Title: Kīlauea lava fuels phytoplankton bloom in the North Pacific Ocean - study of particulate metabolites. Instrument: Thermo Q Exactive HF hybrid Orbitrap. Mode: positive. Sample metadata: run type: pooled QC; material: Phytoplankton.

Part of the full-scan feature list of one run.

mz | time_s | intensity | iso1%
123.0459 | 721 | 3.0e5 | -
102.0917 | 721 | 7.6e4 | -
156.9907 | 722 | 2.0e5 | -
535.8387 | 722 | 3.5e4 | -
111.0206 | 723 | 8.1e5 | -
124.0413 | 723 | 8.9e4 | -
102.0418 | 723 | 6.4e4 | -
102.0274 | 723 | 5.9e4 | -
139.0754 | 723 | 3.4e4 | -
95.0496 | 724 | 7.8e4 | -
122.5377 | 724 | 4.3e4 | -
144.9946 | 724 | 4.1e4 | -
326.8400 | 724 | 9.7e4 | -
111.5378 | 724 | 3.8e4 | -
103.0344 | 725 | 3.7e4 | -
123.0405 | 726 | 6.6e5 | 13
156.9906 | 726 | 2.0e5 | -
188.5634 | 727 | 1.3e5 | -
141.9836 | 727 | 8.6e4 | -
131.0351 | 727 | 5.7e4 | -
260.6748 | 727 | 2.1e5 | 27
359.3156 | 727 | 1.8e5 | 21
341.3051 | 727 | 7.3e4 | 28
376.3422 | 727 | 3.5e4 | -
240.1615 | 727 | 1.6e5 | 18
443.2683 | 727 | 9.1e4 | 24
486.2426 | 728 | 4.3e4 | -
248.1477 | 728 | 3.9e4 | -
111.0206 | 728 | 7.4e5 | -
90.0088 | 728 | 3.7e4 | -
222.5821 | 728 | 5.5e4 | -
111.5378 | 729 | 3.3e4 | -
90.0088 | 729 | 4.0e4 | -
200.9905 | 729 | 3.5e4 | -
105.0451 | 730 | 9.3e4 | -
131.0350 | 730 | 3.7e4 | -
102.0274 | 730 | 6.0e4 | -
336.8688 | 730 | 3.9e4 | -
130.1592 | 730 | 3.5e4 | -
169.0088 | 731 | 5.2e4 | -
123.0406 | 731 | 6.8e5 | -
183.9885 | 731 | 5.0e4 | -
111.0206 | 731 | 7.3e5 | -
188.5635 | 732 | 1.1e5 | -
102.0917 | 732 | 7.7e4 | -
131.0349 | 732 | 4.6e4 | -
173.9598 | 732 | 3.3e4 | -
199.0139 | 732 | 1.6e5 | -
214.9862 | 732 | 7.9e4 | -
428.3372 | 733 | 5.4e4 | -
354.3367 | 734 | 3.9e4 | -
112.5197 | 734 | 3.7e4 | -
111.5379 | 734 | 3.7e4 | -
111.0206 | 735 | 6.9e5 | -
124.0414 | 735 | 8.4e4 | -
102.0432 | 735 | 4.6e4 | -
111.0206 | 735 | 6.8e5 | -
131.0351 | 736 | 4.9e4 | -
123.0406 | 736 | 7.0e5 | 2
124.0413 | 736 | 8.5e4 | -
102.0413 | 736 | 6.2e4 | -
111.0206 | 736 | 6.8e5 | -
271.2745 | 737 | 3.6e5 | 17
156.9907 | 737 | 2.0e5 | -
122.5570 | 738 | 4.2e4 | -
144.9936 | 738 | 4.7e4 | -
131.0350 | 739 | 4.9e4 | -
183.9885 | 739 | 5.1e4 | -
111.5380 | 741 | 3.8e4 | -
102.0917 | 741 | 6.7e4 | -
111.0206 | 742 | 7.6e5 | -
131.0348 | 742 | 5.8e4 | -
90.0089 | 742 | 3.3e4 | -
112.0183 | 742 | 3.1e5 | -
188.5634 | 742 | 1.0e5 | -
200.9910 | 742 | 3.4e4 | -
124.0415 | 743 | 8.4e4 | -
102.0412 | 743 | 6.1e4 | -
144.9955 | 743 | 3.8e4 | -
284.2948 | 743 | 1.5e5 | 30
183.9886 | 743 | 4.5e4 | -
111.5379 | 744 | 3.7e4 | -
131.0349 | 745 | 4.5e4 | -
131.0351 | 746 | 3.9e4 | -
215.9800 | 747 | 3.7e5 | 7
111.0205 | 748 | 7.3e5 | -
111.5380 | 748 | 4.7e4 | -
99.0141 | 748 | 4.5e4 | -
200.0077 | 748 | 7.9e5 | -
156.9907 | 748 | 2.0e5 | -
102.0917 | 748 | 9.2e4 | -
400.7711 | 748 | 3.3e4 | -
334.8717 | 749 | 3.9e4 | -
131.0350 | 749 | 4.5e4 | -
103.9559 | 750 | 2.3e5 | -
123.0405 | 750 | 6.4e5 | -
143.5621 | 750 | 4.7e4 | -
163.9906 | 750 | 3.5e4 | -
111.0205 | 750 | 7.0e5 | -
144.9964 | 750 | 3.4e4 | -
156.9906 | 752 | 1.9e5 | -
111.5379 | 752 | 3.3e4 | -
124.0413 | 753 | 8.4e4 | -
95.0496 | 753 | 6.5e4 | -
131.0350 | 753 | 6.0e4 | -
222.5811 | 754 | 5.2e4 | -
133.0329 | 754 | 3.6e4 | -
102.0917 | 754 | 8.8e4 | -
188.5634 | 755 | 9.2e4 | -
122.5577 | 755 | 4.0e4 | -
156.9906 | 756 | 1.9e5 | -
99.0140 | 756 | 3.5e4 | -
111.5222 | 756 | 7.4e4 | -
123.0405 | 757 | 6.5e5 | -
95.0496 | 757 | 6.7e4 | -
214.9862 | 757 | 6.7e4 | -
111.0234 | 757 | 3.9e4 | -
172.9564 | 757 | 5.0e5 | -
103.9559 | 757 | 2.0e5 | -
144.9704 | 757 | 4.3e4 | -
200.9909 | 758 | 3.6e4 | -
111.0205 | 758 | 7.2e5 | -
102.0274 | 758 | 5.7e4 | -
111.5380 | 758 | 3.9e4 | -
156.9906 | 759 | 1.7e5 | -
109.5244 | 759 | 7.3e4 | -
111.0205 | 760 | 7.2e5 | -
221.9939 | 760 | 3.5e4 | -
111.0206 | 761 | 7.6e5 | -
156.9907 | 761 | 1.8e5 | -
124.0417 | 762 | 7.4e4 | -
348.1953 | 762 | 5.5e4 | -
601.3741 | 762 | 5.2e4 | -
131.0351 | 762 | 5.0e4 | -
489.2487 | 762 | 4.3e4 | -
494.8121 | 762 | 3.7e4 | -
527.3010 | 762 | 3.4e4 | -
674.4631 | 762 | 5.7e5 | 46
199.9881 | 762 | 4.8e5 | 5
545.3115 | 762 | 9.5e4 | 40
297.2789 | 762 | 7.8e4 | -
657.4366 | 762 | 7.5e4 | 52
323.1855 | 762 | 5.7e4 | -
535.8385 | 762 | 4.7e4 | -
360.3110 | 762 | 4.6e4 | -
122.5581 | 762 | 3.9e4 | -
679.4187 | 762 | 3.3e4 | -
267.1227 | 762 | 4.4e4 | -
133.0330 | 762 | 3.4e4 | -
103.9559 | 763 | 2.3e5 | -
95.0496 | 763 | 6.0e4 | -
244.1908 | 763 | 3.5e4 | -
188.5634 | 764 | 9.3e4 | -
90.0089 | 764 | 3.6e4 | -
384.3474 | 764 | 2.3e5 | 25
338.3418 | 764 | 2.1e5 | 21
228.1959 | 764 | 9.3e4 | -
144.9962 | 764 | 4.1e4 | -
183.9884 | 765 | 4.1e4 | -
226.1802 | 765 | 3.6e4 | -
200.9911 | 765 | 3.4e4 | -
111.0206 | 765 | 6.6e5 | -
156.9906 | 765 | 1.9e5 | -
102.0275 | 765 | 5.9e4 | -
131.0351 | 765 | 4.8e4 | -
122.5576 | 766 | 3.3e4 | -
156.9906 | 767 | 1.7e5 | -
124.0414 | 767 | 7.9e4 | -
95.0496 | 767 | 6.6e4 | -
222.5825 | 768 | 4.9e4 | -
183.9883 | 768 | 3.7e4 | -
199.9880 | 769 | 4.5e5 | -
156.9906 | 771 | 1.7e5 | -
95.0860 | 771 | 3.4e4 | -
183.9884 | 772 | 3.8e4 | -
111.0205 | 772 | 6.8e5 | -
474.3135 | 772 | 1.0e5 | 36
222.5813 | 772 | 5.5e4 | -
198.0172 | 772 | 4.5e4 | -
103.9559 | 773 | 2.1e5 | -
124.0414 | 773 | 7.5e4 | -
131.0350 | 773 | 4.9e4 | -
102.0917 | 773 | 8.8e4 | -
111.0206 | 775 | 7.3e5 | -
131.0351 | 775 | 4.5e4 | -
222.5825 | 775 | 4.4e4 | -
202.0035 | 776 | 7.0e4 | -
371.3156 | 776 | 4.8e4 | -
102.0917 | 777 | 8.6e4 | -
199.9881 | 777 | 4.3e5 | -
131.0350 | 778 | 6.0e4 | -
169.0088 | 778 | 5.0e4 | -
103.9559 | 779 | 2.2e5 | -
102.0917 | 780 | 1.1e5 | -
124.0413 | 780 | 7.5e4 | -
129.5358 | 780 | 4.0e4 | -
156.9907 | 781 | 1.8e5 | -
91.0296 | 781 | 1.2e5 | -
122.5564 | 782 | 3.5e4 | -
183.9885 | 782 | 4.3e4 | -
